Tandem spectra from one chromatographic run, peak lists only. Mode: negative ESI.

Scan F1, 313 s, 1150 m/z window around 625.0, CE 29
97.0,80;
153.0,90;
183.0,96;
255.2,196;
279.2,328;
281.2,394;
283.3,217;
295.2,129;
303.2,413;
304.2,63;
305.2,96;
313.3,151;
327.2,274;
329.2,157;
331.3,166;
419.3,131;
819.5,234;
820.5,96;
869.5,227;
870.5,100;
885.5,999;
886.6,457;
887.6,142

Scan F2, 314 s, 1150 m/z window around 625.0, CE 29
97.0,64;
153.0,73;
183.0,75;
255.2,138;
279.2,119;
281.2,565;
282.3,77;
283.3,218;
295.2,85;
303.2,324;
304.2,51;
305.2,57;
313.3,95;
327.2,359;
328.2,61;
329.2,92;
331.3,123;
419.3,103;
819.5,486;
820.5,211;
821.5,71;
845.5,88;
871.6,47;
885.5,999;
886.6,420;
887.6,137

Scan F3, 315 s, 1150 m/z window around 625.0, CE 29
97.0,56;
153.0,52;
183.0,65;
255.2,120;
279.2,103;
281.2,378;
282.3,51;
283.3,114;
295.2,58;
303.2,404;
304.2,63;
313.3,71;
327.2,55;
329.2,118;
331.3,75;
419.3,87;
795.5,106;
796.5,42;
821.5,140;
822.5,57;
885.5,999;
886.6,459;
887.6,147

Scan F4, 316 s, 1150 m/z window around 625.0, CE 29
97.0,48;
153.0,40;
183.0,56;
241.0,55;
255.2,100;
279.2,200;
281.2,303;
283.3,90;
303.2,243;
313.3,47;
329.2,50;
419.3,69;
771.5,95;
857.5,315;
858.5,128;
883.5,221;
884.5,89;
885.5,999;
886.6,449;
887.6,140

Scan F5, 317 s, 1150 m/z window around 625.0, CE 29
183.0,47;
241.0,41;
255.2,78;
279.2,67;
281.2,148;
283.3,79;
303.2,186;
419.3,59;
857.5,53;
869.6,41;
883.5,87;
885.5,999;
886.6,424;
887.6,142

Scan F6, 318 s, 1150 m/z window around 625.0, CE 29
97.0,47;
183.0,59;
241.0,41;
255.2,97;
281.2,141;
283.3,99;
303.2,249;
327.2,63;
331.3,58;
419.3,63;
823.5,49;
869.6,195;
870.6,81;
885.5,999;
886.5,437;
887.6,151

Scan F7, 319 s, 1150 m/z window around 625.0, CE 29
97.0,77;
183.0,93;
241.0,45;
255.2,175;
279.2,67;
281.2,250;
283.3,148;
295.2,48;
303.2,514;
304.2,80;
313.3,60;
327.2,89;
329.2,54;
331.3,51;
419.3,82;
861.5,44;
869.6,63;
885.5,999;
886.6,442;
887.6,182;
888.6,41;
909.5,182;
910.6,81;
911.6,43

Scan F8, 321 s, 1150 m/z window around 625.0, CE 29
281.2,72;
283.3,41;
303.2,154;
885.5,999;
886.6,457;
887.6,131

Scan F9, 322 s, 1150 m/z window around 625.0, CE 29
283.3,61;
303.2,113;
885.5,999;
886.6,453;
887.6,126

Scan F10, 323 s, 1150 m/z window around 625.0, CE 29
97.0,73;
183.0,91;
255.2,133;
279.2,41;
281.2,125;
283.3,152;
303.2,387;
304.2,62;
313.3,42;
327.2,83;
329.2,44;
419.3,47;
861.5,65;
885.5,999;
886.6,423;
887.6,139

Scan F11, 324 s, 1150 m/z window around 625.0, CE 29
97.0,140;
183.0,177;
255.2,361;
279.2,73;
281.2,548;
282.3,72;
283.3,320;
295.2,53;
303.2,999;
304.2,157;
305.2,64;
313.3,69;
327.2,85;
329.2,124;
331.3,60;
419.3,57;
747.5,150;
748.5,55;
762.5,71;
861.5,77;
885.5,669;
886.6,282;
887.6,176

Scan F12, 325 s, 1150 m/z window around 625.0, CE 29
97.0,160;
183.0,204;
255.2,345;
259.2,45;
279.2,104;
281.2,398;
282.3,51;
283.3,295;
295.2,53;
303.2,999;
304.2,156;
305.2,67;
313.3,72;
327.2,69;
329.2,104;
331.3,64;
747.5,66;
885.5,378;
886.6,158;
887.6,176;
888.6,56

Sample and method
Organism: Mus musculus
Mass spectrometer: Waters Xevo-G2-XS
Preparation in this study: Sorted 5x10^5 macrophages extracted with methanol, dried, reconstituted in water; UPLC BEH C18, ammonium hydroxide water/acetonitrile gradient; Xevo G2-XS QTof, negative mode; Progenesis QI.
Run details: material: macrophages; method: reversed phase C18, negative mode, Xevo G2-XS; chromatography: Reversed phase; Acquity BEH C8 (100 x 2.1mm, 1.7um); biological repeat: 3; cell type: Thymic macropahge
Title: Multiomics Analyses Reveal the Central Role of Pentose Phosphate Pathway in Resident Thymic Macrophages to Cope with Efferocytosis-Associated Stress
